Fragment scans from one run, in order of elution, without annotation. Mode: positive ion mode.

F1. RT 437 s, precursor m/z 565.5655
strong (>30%): 282.2669 310.3000
medium (5-30%): 281.2804 283.2688 284.2781 299.2934 309.3148 311.3024 312.3082 327.3274 328.3297
weak (<5%): 300.3014 565.5699

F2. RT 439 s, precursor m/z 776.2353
strong (>30%): 223.0465 299.0513 355.0610 356.0635 359.0196
medium (5-30%): 149.0208 167.0344 224.0452 225.0282 266.9851 267.9897 281.0393 284.9976 286.0001 297.0705 300.0505 301.0448 341.0101 342.0139 357.0602 360.0208 371.0939 372.0949 373.0858 429.0843 430.0863 431.0804 445.1172

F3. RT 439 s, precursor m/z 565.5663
strong (>30%): 282.2669 310.2990
medium (5-30%): 281.2837 283.2695 284.2796 299.2940 309.3141 311.3035 327.3279
weak (<5%): 300.2975 302.2963 312.3141 328.3298 565.5658

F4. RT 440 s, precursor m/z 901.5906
strong (>30%): 901.5896
weak (<5%): 194.9813 198.9547 313.2686 321.1933 523.4714 725.4382 731.4803 732.4893 739.4551

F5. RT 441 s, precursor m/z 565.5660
strong (>30%): 282.2671 310.2998
medium (5-30%): 281.2829 283.2702 284.2817 299.2926 309.3155 311.3012 327.3274 565.5666
weak (<5%): 300.2969 312.3130 328.3297 563.3243

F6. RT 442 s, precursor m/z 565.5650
strong (>30%): 282.2661 310.2997
medium (5-30%): 281.2822 283.2699 284.2753 299.2941 309.3131 311.3024 327.3264 328.3316 565.5661
weak (<5%): 300.3048

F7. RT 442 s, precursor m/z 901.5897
strong (>30%): 901.5903
weak (<5%): 194.9821 198.9555 369.2566 659.3492 725.4304 726.4421 727.4418 739.4512

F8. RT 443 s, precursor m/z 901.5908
strong (>30%): 901.5888
weak (<5%): 109.0015 194.9837 198.9568 645.3458 725.4362 730.4802 731.4865 739.4500

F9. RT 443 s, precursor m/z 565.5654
strong (>30%): 282.2655 283.2705 299.2931 310.2993
medium (5-30%): 281.2829 300.3008 309.3158 311.3029 312.3123 327.3259 565.5645
weak (<5%): 284.2792 328.3324 562.8007

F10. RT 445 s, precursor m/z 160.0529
strong (>30%): 115.0262 130.0390 132.0545 143.0484 160.0527
medium (5-30%): 105.0404 116.0309 117.0288 120.0279 131.0415 142.0387 144.0550 158.0359

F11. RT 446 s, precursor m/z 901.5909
strong (>30%): 901.5889
weak (<5%): 194.9828 198.9558 725.4413 729.4722 730.4874 737.4316 739.4521 753.4836

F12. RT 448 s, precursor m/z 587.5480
strong (>30%): 587.5485
medium (5-30%): 558.0166
weak (<5%): 393.9681 437.1883

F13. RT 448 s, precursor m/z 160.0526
strong (>30%): 130.0385 160.0530
medium (5-30%): 115.0271 116.0227 117.0299 131.0421 132.0536 142.0414 143.0476 144.0542

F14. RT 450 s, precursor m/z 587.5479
strong (>30%): 587.5466
weak (<5%): 437.1876 558.0192 584.2689 586.0435

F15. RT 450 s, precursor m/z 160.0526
strong (>30%): 130.0390 143.0478 160.0523
medium (5-30%): 115.0262 117.0297 120.0266 131.0435 132.0547 142.0396 144.0569 158.0396

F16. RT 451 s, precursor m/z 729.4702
strong (>30%): 194.9832
medium (5-30%): 176.9723 198.9552 369.2539 535.4701 536.4774 537.4855 685.4374 686.4412 726.4380 729.4686
weak (<5%): 97.0709 109.0008 109.0703 123.0902 145.0246 327.2804 387.2691 475.2411 538.4854 557.4492 558.4543 687.4467 725.4318 726.5173 727.4460 727.5320

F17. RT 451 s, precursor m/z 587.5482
strong (>30%): 587.5484
medium (5-30%): 558.0197
weak (<5%): 437.1894 585.3002 585.4437

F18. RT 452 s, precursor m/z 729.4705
strong (>30%): 194.9828
medium (5-30%): 195.9867 198.9551 535.4686 537.4801 557.4517 685.4320 686.4382 726.4443 729.4709
weak (<5%): 95.0530 137.1069 176.9705 196.9873 216.9720 225.2037 369.2552 475.2410 536.4730 559.4671 687.4448 727.4404

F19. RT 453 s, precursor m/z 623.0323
strong (>30%): 477.9855 540.0043 558.0162 623.0312
medium (5-30%): 289.9310 331.9440 351.9518 353.9471 393.9636 413.9712 415.9667 455.9812 457.9782 475.9894 541.0072
weak (<5%): 269.9243 290.9160 291.9275 311.9366 373.9572 395.9601 478.9813

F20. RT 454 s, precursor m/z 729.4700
strong (>30%): 194.9827
medium (5-30%): 198.9549 535.4735 536.4752 538.4901 685.4343 686.4425 726.4388 729.4677
weak (<5%): 109.0728 195.9869 537.4872 557.4551 727.4443

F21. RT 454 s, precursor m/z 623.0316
strong (>30%): 477.9853 540.0035 558.0153 623.0318
medium (5-30%): 289.9296 329.9483 331.9438 351.9516 353.9471 393.9636 413.9733 415.9664 455.9832 457.9786 475.9903 541.0071
weak (<5%): 269.9242 287.9349 291.9254 333.9409 395.9602 478.9813

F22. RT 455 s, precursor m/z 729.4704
strong (>30%): 194.9836
medium (5-30%): 198.9553 535.4689 536.4750 537.4836 685.4409 686.4417 726.4396 729.4650
weak (<5%): 81.0367 109.0706 176.9714 195.9861 216.9673 557.4504 558.4563 559.4682 727.4389

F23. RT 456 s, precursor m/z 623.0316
strong (>30%): 477.9860 540.0044 558.0157 623.0312
medium (5-30%): 269.9234 289.9302 331.9436 351.9496 393.9641 413.9717 415.9687 455.9837 457.9786 475.9896 541.0068
weak (<5%): 287.9340 291.9271 329.9475 333.9374 373.9560 395.9614

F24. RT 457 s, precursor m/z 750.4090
strong (>30%): 709.3829 710.3855 711.3820
medium (5-30%): 198.9557 712.3849
weak (<5%): 194.9837 693.3520 713.3766

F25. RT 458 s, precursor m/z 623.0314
strong (>30%): 477.9855 540.0041 623.0315
medium (5-30%): 289.9305 331.9435 351.9520 353.9469 393.9638 413.9702 415.9669 455.9814 457.9804 475.9894 541.0061 558.0146
weak (<5%): 125.9643 269.9232 274.9190 287.9334 290.9158 291.9279 329.9483 333.9413 349.9550 373.9575 395.9612 478.9870

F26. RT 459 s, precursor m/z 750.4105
strong (>30%): 709.3830 710.3850 711.3814
medium (5-30%): 198.9553 712.3847
weak (<5%): 194.9838 693.3584 713.3870

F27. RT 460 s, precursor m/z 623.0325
strong (>30%): 477.9856 540.0040 623.0311
medium (5-30%): 289.9311 331.9449 351.9509 353.9461 393.9630 395.9590 413.9718 415.9672 455.9826 457.9784 475.9907 541.0070 558.0146
weak (<5%): 287.9350 291.9252 373.9553 478.9788

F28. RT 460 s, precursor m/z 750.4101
strong (>30%): 709.3821 710.3865 711.3834
medium (5-30%): 198.9552 712.3845
weak (<5%): 693.3630 713.3835

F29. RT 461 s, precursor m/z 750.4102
strong (>30%): 709.3835 710.3849 711.3826
medium (5-30%): 198.9552 712.3834
weak (<5%): 194.9828 713.3896

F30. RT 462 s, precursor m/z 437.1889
strong (>30%): 437.1874
medium (5-30%): 184.8677 229.1403 249.0975 267.0938 435.2667
weak (<5%): 123.0141 326.2012

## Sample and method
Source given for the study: Skin microbe isolates
Acquired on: impact HD
Study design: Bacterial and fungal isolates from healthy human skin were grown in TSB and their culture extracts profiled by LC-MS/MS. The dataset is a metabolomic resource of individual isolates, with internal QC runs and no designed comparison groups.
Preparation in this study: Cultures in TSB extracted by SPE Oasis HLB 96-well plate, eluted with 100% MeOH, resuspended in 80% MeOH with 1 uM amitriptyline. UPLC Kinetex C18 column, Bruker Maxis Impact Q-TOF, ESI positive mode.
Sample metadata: material: culture extract of skin isolate; setting: human skin isolate; extract: SPE HLB, 100% MeOH elution; medium: TSB
Data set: Human Skin Microbiome Isolates
Tags: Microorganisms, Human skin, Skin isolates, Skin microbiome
